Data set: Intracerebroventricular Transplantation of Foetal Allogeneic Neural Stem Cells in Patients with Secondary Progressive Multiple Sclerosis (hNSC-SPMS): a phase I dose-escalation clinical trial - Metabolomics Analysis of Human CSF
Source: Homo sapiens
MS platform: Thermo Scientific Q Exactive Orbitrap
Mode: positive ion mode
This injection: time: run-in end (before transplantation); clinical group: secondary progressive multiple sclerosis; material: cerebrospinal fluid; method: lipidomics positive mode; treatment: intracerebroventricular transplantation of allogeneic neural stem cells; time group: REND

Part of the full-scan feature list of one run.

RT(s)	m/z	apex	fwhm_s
38	426.9867	2.3e5	32
38	249.0014	1.7e5	45
38	222.0049	1.1e5	43
38	452.9978	9.4e4	21
38	535.0011	6.9e4	15
38	183.0114	6.6e4	42
38	370.9952	5.2e4	32
38	526.9628	2.9e4	9
38	283.2627	2.4e4	8
38	635.0231	2.4e4	9
39	367.0410	7.4e4	6
39	416.1272	5.1e4	13
39	415.1508	4.7e4	5
39	505.1982	3.7e4	13
39	225.0716	2.8e4	11
39	696.9560	2.8e4	8
39	431.0675	2.6e4	6
41	345.0464	1.7e5	6
41	309.2057	1.4e5	5
41	279.0298	1.2e5	8
41	326.0644	7.5e4	6
41	286.0365	7.1e4	6
41	301.0115	6.7e4	5
41	331.1878	5.7e4	6
41	407.1011	5.4e4	5
41	367.0284	5.3e4	6
41	345.0588	5.2e4	6
41	287.0344	5.0e4	6
41	451.0018	4.9e4	24
41	487.2793	4.4e4	6
41	385.1190	4.0e4	8
41	651.0012	2.2e4	6
42	288.9918	1.5e5	34
42	345.9883	5.3e4	32
42	553.0211	4.6e4	32
42	255.2315	2.6e4	11
43	188.1756	6.1e4	41
43	670.2179	4.4e4	13
43	568.9987	3.5e4	31
43	367.2450	2.7e4	13
